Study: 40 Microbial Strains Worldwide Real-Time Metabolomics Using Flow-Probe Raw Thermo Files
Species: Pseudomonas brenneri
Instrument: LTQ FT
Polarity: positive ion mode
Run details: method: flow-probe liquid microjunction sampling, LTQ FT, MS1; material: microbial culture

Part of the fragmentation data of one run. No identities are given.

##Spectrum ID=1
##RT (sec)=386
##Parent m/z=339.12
m/z	rel. int.
331.174	7
330.219	20
323.945	9
323.142	12
322.166	25
321.065	100
320.152	35
318.804	4
318.232	4
317.377	7
316.718	6
312.225	6
311.101	10
310.061	9
309.044	10
303.282	7
297.909	4
296.998	16
296.054	8
295.130	18
294.152	7
293.083	7
283.046	4
282.185	4
280.146	4
279.297	5
278.794	79
265.246	26
261.044	4
247.244	10
163.091	4
149.119	5
135.030	9
122.995	4
120.992	6
108.956	4

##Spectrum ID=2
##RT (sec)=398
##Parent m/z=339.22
m/z	rel. int.
330.917	7
330.175	8
329.047	7
326.885	3
323.122	12
322.229	25
321.034	100
320.079	23
316.730	5
312.027	8
311.039	7
310.105	6
309.060	7
308.191	3
304.140	3
303.271	8
298.054	4
296.904	9
296.024	7
295.097	12
294.137	5
293.102	6
283.133	4
282.176	4
278.939	56
267.135	4
265.226	23
247.272	12
237.054	4
226.030	3
163.132	4
149.106	7
134.976	10
122.959	4
121.005	6
108.968	5

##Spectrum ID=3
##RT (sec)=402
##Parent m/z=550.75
m/z	rel. int.
541.588	9
540.745	10
534.051	7
533.036	36
532.024	31
531.202	19
528.886	5
523.264	4
521.407	10
520.642	7
519.354	4
514.992	4
508.310	4
506.978	4
506.157	9
505.191	8
504.112	5
503.217	4
495.259	23
493.197	4
491.072	11
489.952	5
489.204	7
475.446	7
469.120	4
461.105	6
430.136	5
429.048	10
388.992	9
313.310	11
298.289	100
293.271	9
239.168	11
238.296	7
237.135	29
219.191	5

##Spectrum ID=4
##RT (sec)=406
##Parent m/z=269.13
m/z	rel. int.
255.968	7
254.932	21
253.889	32
252.893	100
251.979	31
250.955	42
250.022	13
248.799	2
242.056	3
241.011	5
240.006	3
239.001	2
227.053	4
226.047	4
225.032	3
223.106	2
214.068	2
213.118	3
211.031	7
209.050	3
201.111	3
199.043	2
184.920	3
183.011	2

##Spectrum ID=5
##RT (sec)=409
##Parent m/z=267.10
m/z	rel. int.
257.908	3
256.957	4
254.888	5
253.981	8
252.881	25
251.892	27
250.924	100
249.920	37
248.913	59
248.022	16
242.905	3
240.001	2
239.020	7
238.112	6
237.131	3
236.176	3
226.902	2
225.957	3
224.981	8
223.980	3
223.077	3
222.064	4
221.122	2
211.105	3
209.030	4
207.041	3
198.988	4
182.996	4
177.006	5
165.053	4
146.975	4
135.995	3
119.979	4

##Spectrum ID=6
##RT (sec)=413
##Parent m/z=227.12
m/z	rel. int.
217.865	4
212.892	9
211.991	6
210.896	43
209.956	32
208.917	100
208.061	14
202.990	2
200.038	6
199.030	13
197.979	7
196.952	4
189.002	4
186.914	5
184.971	7
184.018	2
183.026	6
182.038	4
181.019	5
179.978	2
172.049	4
171.037	31
170.030	7
168.924	35
166.979	3
158.923	2
154.927	2
153.056	4
142.964	10
134.995	3
128.998	11
124.980	7
108.968	4
96.978	2
94.961	3

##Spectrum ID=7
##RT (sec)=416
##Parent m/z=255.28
m/z	rel. int.
247.198	8
246.015	48
245.165	7
240.799	6
240.078	5
239.053	20
238.070	37
236.935	100
236.068	19
228.053	6
227.057	15
226.108	9
225.076	8
219.055	5
213.064	8
212.057	9
211.018	10
210.028	8
209.050	11
203.872	6
201.098	11
199.086	13
195.043	26
194.096	12
184.967	5
182.859	19
175.035	7
173.945	34
173.097	6
144.904	7
135.068	6
123.036	8
109.003	13
96.962	11
94.993	19
80.898	8

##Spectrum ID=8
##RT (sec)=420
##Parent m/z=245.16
m/z	rel. int.
235.858	5
229.064	3
228.022	16
226.926	100
226.038	24
224.039	2
218.046	14
217.069	8
216.021	6
214.837	4
209.019	8
208.017	4
207.000	5
202.997	5
202.045	3
201.067	3
200.092	2
199.026	4
189.055	3
187.003	7
186.009	5
184.946	17
183.966	4
178.979	4
175.059	4
173.006	3
170.921	10
166.970	4
161.002	3
154.933	10
147.036	5
142.943	6
129.017	3

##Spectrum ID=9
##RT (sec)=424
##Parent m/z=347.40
m/z	rel. int.
339.375	5
338.801	6
338.147	15
337.313	9
331.030	3
330.094	25
328.964	100
328.152	21
326.792	3
324.913	5
323.993	10
323.219	5
320.242	3
319.110	10
317.130	8
316.158	4
311.140	7
306.144	11
305.337	6
304.134	3
303.011	10
302.213	4
301.147	4
291.092	6
289.010	6
287.023	20
274.972	7
269.035	3
267.103	7
266.159	19
263.105	3
257.030	8
245.017	11
234.996	4
184.965	19
135.976	30

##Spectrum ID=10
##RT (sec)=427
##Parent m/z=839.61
m/z	rel. int.
822.527	28
821.640	63
820.944	70
820.156	60
816.236	12
810.040	34
809.197	47
808.534	10
803.850	10
802.076	12
794.338	27
793.577	20
793.065	17
792.283	20
780.141	17
779.393	21
778.660	51
758.945	82
758.177	100
750.179	41
749.276	58
698.764	10
677.768	47
677.241	82
669.258	11
668.748	23
668.243	41
596.869	19
596.185	50
587.984	39
587.149	38
515.742	10
515.203	20
506.229	22
434.189	15
425.304	28

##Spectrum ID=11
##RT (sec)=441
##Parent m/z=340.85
m/z	rel. int.
334.348	2
332.810	3
331.975	10
330.933	11
325.950	40
324.954	100
324.053	13
323.035	47
322.094	32
320.044	3
317.774	2
316.860	5
315.032	3
313.047	7
312.091	7
310.966	4
310.045	3
304.936	4
299.014	8
298.051	6
297.099	7
296.071	5
295.101	3
294.234	2
285.207	4
283.195	2
280.985	20
280.006	8
267.102	4

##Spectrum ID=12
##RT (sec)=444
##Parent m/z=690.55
m/z	rel. int.
673.378	14
672.262	15
671.185	27
660.417	3
659.152	4
645.217	3
644.383	3
631.226	9
630.199	23
629.178	100
609.271	2
608.242	2
599.242	4
569.210	3
549.411	21
529.279	6
528.173	18
527.145	96
511.254	5
510.182	18
509.130	86
467.106	3
395.361	4
383.375	3
377.244	11
366.184	4
365.082	27
359.394	2
348.120	3
347.064	21

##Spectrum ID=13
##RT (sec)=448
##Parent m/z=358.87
m/z	rel. int.
358.874	9
350.434	9
348.857	9
344.734	4
342.832	5
342.032	17
340.995	100
340.003	36
337.719	3
336.812	6
331.991	4
331.043	14
330.256	6
329.011	3
327.095	3
316.909	4
314.928	8
314.087	4
313.310	5
298.940	12
287.994	7
287.049	5
269.999	4
268.950	4
213.004	3

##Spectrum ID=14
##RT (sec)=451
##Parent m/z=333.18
m/z	rel. int.
324.863	8
324.165	5
323.658	11
323.042	9
318.269	3
317.224	5
316.026	34
314.983	100
314.015	39
313.006	3
312.124	11
311.355	3
310.712	5
308.960	7
308.154	3
306.028	8
305.153	16
304.077	13
303.065	9
301.960	5
297.088	5
292.045	5
291.097	11
290.016	7
289.087	10
288.069	8
287.056	8
275.956	3
272.960	4
263.233	4
261.915	3
261.031	9
250.084	12
248.069	25
237.084	3
235.132	6

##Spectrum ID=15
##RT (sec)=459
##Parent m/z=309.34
m/z	rel. int.
300.921	6
300.198	6
292.043	35
291.031	100
290.120	24
287.043	6
285.990	6
282.157	8
281.114	9
280.109	6
279.099	13
273.165	15
272.128	4
267.993	6
267.052	6
266.127	6
265.170	6
264.112	5
263.108	7
253.021	5
249.028	5
225.092	8
213.066	4
179.014	6
151.014	5
147.042	7
135.024	8
132.977	5
122.968	4
121.016	9
110.932	6
108.962	7
106.975	4
97.914	5
96.950	7
94.916	6

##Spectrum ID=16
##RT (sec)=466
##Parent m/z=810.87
m/z	rel. int.
793.858	20
792.929	89
792.166	40
791.550	67
787.599	9
781.269	10
780.475	36
779.768	15
774.813	5
772.408	3
767.160	19
766.004	19
765.109	36
764.217	15
763.445	9
761.592	7
752.406	7
751.604	43
750.885	19
750.252	100
749.223	14
742.272	5
737.595	4
730.727	4
730.223	5
729.466	6
728.409	4
721.273	10
720.699	5
691.274	5
657.046	3
649.038	3
555.458	7
553.451	5
531.387	15
529.411	49

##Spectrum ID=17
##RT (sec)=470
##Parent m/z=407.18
m/z	rel. int.
398.746	5
398.136	8
397.408	9
390.123	16
389.005	79
388.043	26
380.066	4
379.137	3
378.019	9
377.002	8
376.109	5
372.178	2
364.754	24
363.132	7
361.072	5
360.245	3
349.135	3
346.976	100
346.032	4
335.102	2
333.189	2
329.005	26
324.915	2
317.038	9
304.947	2
299.038	3
286.989	44
274.994	6
257.038	6
245.005	19

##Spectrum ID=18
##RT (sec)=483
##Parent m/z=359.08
m/z	rel. int.
350.978	7
350.299	8
349.663	10
349.068	8
346.707	3
343.035	5
342.147	18
340.994	100
340.045	33
337.881	7
337.068	6
335.905	2
332.012	6
331.166	12
329.964	10
329.038	6
326.906	2
323.096	3
322.184	2
317.109	5
316.177	5
315.010	5
314.144	5
313.041	2
299.992	3
298.959	11
287.981	6
286.940	5
283.342	5
278.182	2
270.120	4
263.010	3
245.149	6
227.095	3
213.184	5

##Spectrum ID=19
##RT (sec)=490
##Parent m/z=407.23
m/z	rel. int.
398.825	7
398.041	15
397.279	7
390.175	17
389.023	85
388.083	31
386.089	2
381.141	3
380.004	4
379.080	10
378.129	5
377.122	7
376.091	4
371.061	5
365.188	7
363.102	8
362.233	6
361.282	5
360.409	3
350.951	3
346.936	100
346.049	5
329.006	26
326.193	3
317.109	8
305.044	3
293.206	5
286.990	47
274.940	5
268.967	3
262.957	3
257.037	3
244.996	21
227.101	2

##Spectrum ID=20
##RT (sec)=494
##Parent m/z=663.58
m/z	rel. int.
647.501	4
646.312	22
645.710	14
644.994	50
644.151	21
635.271	4
634.345	8
633.688	4
633.018	4
632.222	5
627.139	4
620.664	5
619.991	3
619.285	8
618.613	4
618.061	8
617.107	17
616.206	5
608.333	16
607.236	100
604.004	4
603.082	19
602.135	5
573.057	4
552.239	6
551.304	34
543.132	8
542.057	5
523.976	6
491.303	3
407.288	4
383.423	5
355.305	3
349.275	5
311.354	14
309.307	23

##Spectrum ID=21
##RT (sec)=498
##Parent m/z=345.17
m/z	rel. int.
336.737	4
335.949	9
335.085	13
328.996	4
328.132	15
327.013	100
326.135	20
317.101	4
316.176	3
315.147	7
303.011	3
301.068	4
300.114	4
284.844	14
271.748	10
263.952	27
263.053	70
254.919	6
253.999	3

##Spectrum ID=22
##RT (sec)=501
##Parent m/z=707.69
m/z	rel. int.
697.521	14
693.376	15
691.449	11
690.685	24
690.161	53
689.495	69
688.855	100
688.119	82
679.683	7
676.830	20
676.099	9
672.321	11
671.238	37
670.020	15
663.535	15
662.731	19
662.168	13
661.465	29
660.694	20
659.995	14
648.186	14
647.086	47
646.200	23
617.268	8
608.555	8
565.522	24
546.140	7
545.171	26
544.276	20
479.232	10
465.274	12
451.287	12
411.365	14
393.263	11
375.451	13
365.177	29

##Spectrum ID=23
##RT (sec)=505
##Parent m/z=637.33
m/z	rel. int.
627.376	23
620.573	34
619.896	61
619.282	67
618.769	76
618.066	100
614.572	15
608.296	22
607.283	18
606.033	24
601.222	19
600.168	10
593.453	29
592.400	26
591.036	23
590.143	14
582.289	15
581.262	99
577.950	9
577.105	54
575.955	27
556.179	24
555.277	18
546.210	12
526.213	11
491.381	21
475.153	11
463.385	12
381.219	12
356.387	12
355.387	44
345.213	10
323.275	10
311.332	23
309.355	36
283.293	52

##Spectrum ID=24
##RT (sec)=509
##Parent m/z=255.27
m/z	rel. int.
245.976	32
244.991	5
240.136	6
239.031	10
237.980	41
236.962	100
236.081	19
227.975	6
227.041	20
225.988	11
219.059	9
214.014	7
213.031	10
212.150	5
211.021	10
210.099	5
209.054	7
208.130	5
201.168	8
199.067	12
196.064	8
194.998	27
194.100	14
190.987	7
183.018	12
182.055	5
173.994	25
173.134	5
135.028	8
123.003	6
120.988	8
108.990	17
96.915	9
94.938	23
82.871	5
80.897	11

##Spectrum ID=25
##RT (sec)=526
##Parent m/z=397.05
m/z	rel. int.
388.904	4
388.014	13
386.981	10
383.000	2
380.273	14
379.164	79
378.258	100
377.239	3
375.459	2
374.651	2
373.080	3
370.023	4
369.024	10
368.081	3
367.279	8
361.214	3
355.092	6
354.220	5
352.941	6
352.177	9
351.101	8
341.137	3
336.956	49
336.185	2
334.375	19
333.263	3
327.044	2
325.121	6
324.188	3
323.260	7
308.324	3
285.233	3
283.126	2
245.131	4
227.192	5

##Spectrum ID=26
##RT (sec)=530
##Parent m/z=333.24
m/z	rel. int.
325.178	5
324.036	8
323.083	5
318.961	4
317.001	4
316.119	37
315.028	100
314.069	35
312.850	3
312.021	8
310.870	5
309.908	6
308.848	10
306.068	8
305.120	13
304.099	11
303.124	5
302.087	4
292.918	6
291.163	5
290.054	10
289.148	7
288.049	6
287.058	8
285.046	4
278.900	2
274.997	2
274.094	3
273.089	5
270.098	3
260.931	8
249.993	3
249.100	2
248.052	12
245.183	3
235.096	3

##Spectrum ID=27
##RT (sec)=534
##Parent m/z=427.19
m/z	rel. int.
418.422	16
417.672	10
417.008	20
411.231	5
410.200	28
409.082	100
408.122	54
402.911	3
398.103	8
396.944	9
395.984	12
385.045	4
383.953	5
383.100	14
382.107	11
380.999	12
367.053	47
366.156	12
355.084	3
348.106	12
346.218	11
345.700	13
345.071	52
336.977	7
336.072	12
321.081	7
314.183	3
313.282	17
308.371	17
307.088	3
299.230	5
264.867	10
264.095	11
255.082	4
185.069	14
135.929	19

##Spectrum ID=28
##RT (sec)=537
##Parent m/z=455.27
m/z	rel. int.
445.827	14
445.015	16
439.071	8
438.151	36
437.070	100
436.121	65
433.186	3
428.153	11
427.084	11
426.060	8
425.117	18
424.218	15
419.032	8
413.092	5
410.984	12
410.144	11
408.995	6
398.945	10
396.239	6
394.911	19
394.191	8
383.031	5
381.226	5
374.075	10
373.049	9
365.089	7
364.098	7
341.208	6
340.132	2
334.998	3
313.263	6
255.266	8
227.137	11
213.081	14
202.046	5
185.003	3

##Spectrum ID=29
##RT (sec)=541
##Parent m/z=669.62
m/z	rel. int.
659.536	3
652.148	22
651.095	36
650.215	28
640.217	6
639.046	5
638.239	9
633.321	6
632.601	3
625.342	4
624.272	4
623.059	7
610.004	3
609.095	8
589.320	5
588.797	6
588.054	21
587.180	4
580.080	3
579.196	9
571.443	7
549.165	5
509.088	17
507.885	8
507.120	15
506.301	4
498.319	10
426.832	3
426.168	4
425.193	4
417.147	4
347.208	5
312.348	21
311.261	100
284.332	14
283.222	78

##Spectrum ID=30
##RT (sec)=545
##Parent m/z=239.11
m/z	rel. int.
230.819	4
229.759	7
227.862	3
225.234	3
224.070	4
223.100	5
222.033	37
220.904	100
219.993	19
217.868	3
214.938	4
212.004	9
210.967	13
210.058	11
208.953	4
204.087	5
202.977	4
201.983	23
198.932	4
197.946	4
197.032	7
196.019	9
195.009	8
194.054	6
193.093	4
184.961	6
183.078	7
181.945	4
181.019	12
179.039	4
160.053	5
150.999	4
137.066	4
109.007	3
94.948	3
82.898	4

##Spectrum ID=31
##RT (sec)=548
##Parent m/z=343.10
m/z	rel. int.
334.316	10
333.044	5
327.982	10
327.067	42
326.038	62
325.004	100
324.086	34
318.991	5
315.026	10
314.139	9
313.035	5
312.127	3
307.037	3
301.108	6
300.224	8
298.962	8
298.006	4
297.186	8
283.031	10
282.196	13
269.006	2
263.073	24
257.188	2
255.167	2
254.075	2
213.076	3

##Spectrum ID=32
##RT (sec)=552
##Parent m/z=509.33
m/z	rel. int.
500.859	5
499.392	15
492.191	24
491.093	70
490.164	31
482.987	3
481.140	4
479.003	9
477.953	7
466.921	6
466.173	5
464.159	9
463.456	2
462.927	5
451.140	3
450.324	3
449.049	16
448.046	4
437.044	4
429.144	6
427.914	4
427.081	12
419.148	6
418.164	5
407.098	9
389.076	7
348.092	15
347.011	100
346.177	6
329.048	10
311.167	4
304.959	3
287.083	2
269.044	3
245.124	4
227.128	15

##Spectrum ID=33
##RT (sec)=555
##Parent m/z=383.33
m/z	rel. int.
375.015	7
374.091	12
372.845	3
366.185	39
365.086	100
364.136	32
356.271	4
355.223	12
354.060	8
353.008	6
352.172	8
347.001	6
341.130	8
340.104	9
339.085	13
337.093	10
327.178	8
325.131	7
323.982	6
323.044	11
322.216	7
312.132	3
311.115	7
310.095	3
309.287	16
308.351	60
307.307	3
302.732	4
292.973	4
281.017	4
253.137	3
239.057	6
220.030	7
219.010	6
157.090	3
155.025	8

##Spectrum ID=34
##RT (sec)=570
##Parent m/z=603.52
m/z	rel. int.
594.317	9
593.442	5
587.091	3
586.174	51
585.331	50
584.778	46
584.118	39
574.144	8
573.316	10
572.308	13
567.187	14
566.434	5
560.191	6
559.410	3
558.476	6
557.954	9
556.998	12
556.184	4
547.315	3
544.168	19
543.027	100
542.034	5
529.530	10
528.825	4
527.236	5
523.048	3
513.137	10
484.272	4
483.062	9
475.318	3
441.138	12
339.131	5
321.285	15
319.269	4
265.239	26
251.178	4

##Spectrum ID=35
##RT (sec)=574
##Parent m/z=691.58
m/z	rel. int.
674.475	37
673.299	88
672.204	40
671.137	5
660.136	7
654.887	6
646.092	5
645.495	6
644.825	10
632.315	8
631.166	36
630.143	75
629.217	9
571.080	5
570.323	5
550.522	29
549.457	100
545.463	5
529.228	23
528.148	57
527.164	22
511.219	17
510.147	57
509.199	24
463.421	6
435.307	9
395.359	25
383.311	16
378.336	14
377.268	72
366.158	12
365.128	10
359.378	10
348.168	8
347.141	8
309.327	9

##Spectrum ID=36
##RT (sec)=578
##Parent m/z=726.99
m/z	rel. int.
717.112	5
710.323	15
709.348	88
708.344	100
707.450	61
706.437	8
704.273	5
697.510	11
695.811	16
694.440	8
691.070	17
690.371	6
687.585	3
684.466	20
683.391	62
682.410	20
681.354	23
680.488	25
679.840	8
673.591	5
669.048	4
667.083	28
666.154	11
665.644	7
657.231	4
655.138	5
646.506	4
645.885	14
644.741	14
637.185	6
636.409	4
607.116	31
599.497	4
565.153	14
553.460	5
469.454	5

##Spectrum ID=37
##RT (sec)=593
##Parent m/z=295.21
m/z	rel. int.
278.173	16
277.183	100
276.221	6
225.051	13
206.961	10
181.039	41

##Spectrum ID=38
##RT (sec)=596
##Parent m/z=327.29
m/z	rel. int.
311.199	12
310.085	100
309.049	97
308.106	62
304.887	14
300.058	12
299.155	27
298.154	11
297.003	20
291.048	9
289.847	12
286.087	5
284.081	17
283.187	28
282.165	28
281.083	14
272.846	7
272.042	11
271.178	16
269.094	6
267.053	13
256.148	7
255.011	11
253.145	8
233.085	9
229.118	21
215.059	10
213.058	9
197.093	6
183.036	8
165.054	6
163.915	7
162.941	8
144.924	8
128.999	11
110.956	9

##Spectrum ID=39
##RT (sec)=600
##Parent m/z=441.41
m/z	rel. int.
433.221	3
425.206	11
424.225	50
423.095	100
422.127	48
413.287	6
412.150	9
411.223	5
405.227	5
399.219	30
398.102	7
397.103	17
396.107	12
395.099	5
382.085	6
380.825	52
379.911	6
379.008	3
369.169	6
362.991	8
352.150	3
351.140	5
345.001	6
338.863	2
329.138	3
327.190	6
323.180	3
321.009	16
315.136	13
302.956	2
294.052	4
283.005	7
278.973	23
260.994	8
213.055	4
185.012	5

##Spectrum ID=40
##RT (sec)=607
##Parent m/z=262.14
m/z	rel. int.
254.086	7
246.002	19
245.062	100
244.019	89
243.188	51
235.069	31
234.073	40
233.027	66
226.139	10
220.932	8
219.976	14
219.038	31
217.918	39
217.029	93
216.043	11
214.958	9
202.879	16
201.013	14
194.908	21
194.016	10
192.801	59
191.100	9
182.035	19
178.964	8
173.011	9
166.096	7
163.054	17
149.014	25
147.962	9
147.190	7
135.028	11
128.958	22
124.852	69
122.916	11
121.029	11
109.002	9
